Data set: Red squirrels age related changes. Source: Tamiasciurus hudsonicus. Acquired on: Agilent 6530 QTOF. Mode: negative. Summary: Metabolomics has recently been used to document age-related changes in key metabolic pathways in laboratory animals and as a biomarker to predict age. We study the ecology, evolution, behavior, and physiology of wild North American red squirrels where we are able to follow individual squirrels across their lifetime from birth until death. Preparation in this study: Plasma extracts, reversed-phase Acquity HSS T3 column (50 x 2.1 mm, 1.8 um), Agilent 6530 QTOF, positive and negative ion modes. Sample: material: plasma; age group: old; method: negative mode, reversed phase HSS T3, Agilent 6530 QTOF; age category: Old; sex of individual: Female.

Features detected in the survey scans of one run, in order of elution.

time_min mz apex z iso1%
22.98 508.340 1.8e3 - -
22.99 411.119 2.3e3 - -
23.00 410.178 5.6e3 - -
23.00 586.365 2.5e3 - -
23.00 435.348 2.5e3 - -
23.00 598.371 2.1e3 - -
23.00 469.182 1.9e3 - -
23.00 369.236 1.4e3 - -
23.00 486.214 1.2e3 - -
23.01 531.346 6.1e3 1 40
23.01 431.180 4.8e3 - -
23.01 495.369 4.3e3 1 39
23.01 399.249 2.5e3 - -
23.01 471.328 1.3e3 - -
23.01 497.167 1.2e3 - -
23.02 419.151 6.2e3 - -
23.02 421.149 4.5e3 1 22
23.02 479.196 2.5e3 - -
23.02 403.163 1.5e3 - -
23.02 599.189 1.4e3 - -
23.03 393.290 5.0e3 - -
23.03 471.161 1.4e3 - -
23.03 622.410 7.6e3 1 33
23.03 534.357 2.7e3 1 40
23.03 612.378 1.6e3 - -
23.03 419.306 1.2e3 - -
23.04 678.452 2.2e3 1 69
23.04 653.436 1.8e3 - -
23.04 353.272 1.2e3 - -
23.04 501.338 1.2e3 - -
23.05 442.203 7.1e3 - -
23.05 337.235 7.0e3 1 22
23.05 417.183 6.7e3 - -
23.05 615.539 5.0e3 1 44
23.05 409.147 3.1e3 - -
23.05 398.178 2.6e3 - -
23.05 666.452 2.3e3 - -
23.05 369.174 2.2e3 1 36
23.05 388.150 1.8e3 - -
23.05 432.179 1.8e3 - -
23.05 397.224 1.3e3 - -
23.05 492.361 1.2e3 - -
23.05 641.436 1.2e3 - -
23.06 834.548 3.6e3 1 48
23.06 315.254 2.4e3 - -
23.06 456.194 2.4e3 - -
23.06 379.268 2.4e3 1 32
23.06 446.179 1.3e3 - -
23.06 474.203 1.2e3 - -
23.07 457.197 2.3e3 - -
23.07 704.466 1.9e3 - -
23.07 540.332 1.3e3 - -
23.08 480.218 5.9e3 1 36
23.08 375.251 4.8e3 1 24
23.08 857.520 2.7e3 - -
23.08 653.552 2.1e3 1 53
23.08 436.192 2.0e3 - -
23.08 343.241 1.8e3 - -
23.08 437.200 1.6e3 - -
23.08 494.198 1.5e3 - -
23.08 470.191 1.2e3 - -
23.08 447.168 1.8e3 1 36
23.09 516.154 1.3e3 1 52
23.10 832.534 6.2e3 1 51
23.10 595.324 2.4e3 - -
23.10 669.457 1.8e3 - -
23.10 182.900 1.4e3 - -
23.10 822.508 1.4e3 1 61
23.11 492.350 3.4e3 1 35
23.11 192.929 3.0e3 - -
23.11 862.554 2.2e3 - -
23.11 858.529 1.9e3 - -
23.11 325.273 1.8e3 - -
23.12 173.958 2.7e3 - -
23.12 138.894 2.3e3 - -
23.12 231.931 2.1e3 - -
23.12 597.354 1.5e3 - -
23.12 435.348 1.3e3 - -
23.12 194.925 1.2e3 - -
23.13 740.520 1.8e3 1 43
23.13 445.194 1.4e3 - -
23.13 203.972 1.2e3 - -
23.13 146.924 3.2e3 - -
23.13 610.412 3.1e3 1 47
23.13 468.219 2.7e3 1 44
23.13 362.945 1.6e3 - -
23.13 363.253 1.3e3 - -
23.13 425.256 1.2e3 - -
23.14 858.544 3.7e3 1 59
23.14 148.931 1.6e3 - -
23.14 842.553 1.2e3 - -
23.18 119.908 3.9e3 - -
23.18 494.362 2.8e3 1 38
23.18 582.411 1.7e3 - -
23.19 163.898 4.8e3 - -
23.19 129.936 3.7e3 - -
23.19 165.895 2.0e3 - -
23.19 121.905 1.4e3 - -
23.19 164.921 1.3e3 - -
23.19 207.836 1.2e3 - -
23.19 238.932 1.2e3 - -
23.20 119.036 6.8e3 1 9
23.20 481.329 2.5e3 - -
23.20 407.316 2.2e3 - -
23.20 637.399 2.1e3 - -
23.20 316.944 1.5e3 - -
23.20 159.946 1.5e3 - -
23.20 449.314 1.4e3 - -
23.20 294.182 1.2e3 - -
23.21 729.626 2.8e3 1 38
23.21 629.553 1.9e3 1 51
23.21 197.022 1.5e3 - -
23.21 326.188 1.3e3 - -
23.21 483.330 1.2e3 - -
23.21 445.319 1.2e3 - -
23.22 423.222 2.9e3 - -
23.22 601.206 2.9e3 1 58
23.22 692.490 2.8e3 - -
23.22 587.197 2.7e3 - -
23.22 98.939 2.5e3 - -
23.22 442.235 2.1e3 - -
23.22 825.463 1.7e3 - -
23.22 549.197 1.6e3 - -
23.22 681.500 1.5e3 - -
23.22 454.221 1.3e3 - -
23.23 446.190 7.6e3 1 35
23.23 932.751 7.5e3 1 70
23.23 708.463 6.6e3 1 63
23.23 470.198 6.0e3 1 45
23.23 411.138 3.6e3 - -
23.23 567.537 3.3e3 1 46
23.23 409.138 2.5e3 - -
23.23 132.938 2.4e3 - -
23.23 946.734 1.5e3 1 72
23.23 525.340 1.5e3 - -
23.23 783.452 1.3e3 1 49
23.23 489.212 1.2e3 - -
23.23 907.728 5.6e3 1 60
23.23 134.892 5.3e3 - -
23.23 460.170 5.0e3 1 38
23.23 725.491 4.9e3 1 47
23.23 428.189 4.4e3 1 43
23.23 895.770 4.4e3 1 50
23.23 487.229 3.8e3 - -
23.23 659.432 3.4e3 1 47
23.23 963.758 3.2e3 1 64
23.23 684.458 3.0e3 1 55
23.23 957.735 2.9e3 - -
23.23 398.214 2.3e3 - -
23.23 381.195 2.1e3 - -
23.23 762.474 1.6e3 1 54
23.23 698.466 1.4e3 - -
23.23 727.463 1.3e3 - -
23.23 688.450 1.3e3 - -
23.23 975.714 1.2e3 - -
23.23 451.180 1.2e3 - -
23.23 691.525 1.2e3 - -
23.23 805.427 1.2e3 - -
23.24 666.455 4.7e3 1 61
23.24 409.209 4.6e3 - -
23.24 719.472 3.1e3 1 52
23.24 597.361 3.0e3 1 38
23.24 647.475 2.5e3 - -
23.24 648.471 2.5e3 - -
23.24 440.156 2.4e3 - -
23.24 411.202 2.3e3 - -
23.24 399.196 2.1e3 - -
23.24 715.467 1.9e3 1 58
23.24 793.483 1.7e3 - -
23.24 284.417 1.7e3 - -
23.24 737.468 1.6e3 1 64
23.24 889.753 1.6e3 - -
23.24 400.187 1.5e3 - -
23.24 479.191 1.5e3 - -
23.24 418.161 1.4e3 - -
23.24 450.183 1.3e3 - -
23.24 607.392 1.2e3 - -
23.24 441.255 1.2e3 - -
23.25 477.199 2.1e3 - -
23.25 787.461 1.3e3 - -
23.25 542.166 1.2e3 - -
23.26 669.461 6.3e3 1 37
23.26 481.210 2.8e3 - -
23.26 413.134 2.8e3 - -
23.26 661.431 2.3e3 1 46
23.26 437.196 1.8e3 - -
23.27 423.165 6.1e3 - -
23.27 587.213 1.9e3 - -
23.27 555.213 1.5e3 - -
23.28 433.209 5.3e3 - -
23.28 818.553 4.0e3 1 50
23.28 603.389 2.7e3 1 46
23.28 593.363 2.5e3 - -
23.28 425.163 1.8e3 - -
23.28 325.308 1.5e3 1 36
23.29 635.410 3.2e3 - -
23.29 637.392 3.2e3 1 48
23.30 720.497 1.9e3 - -
23.30 372.302 1.8e3 - -
23.31 536.370 4.5e3 1 35
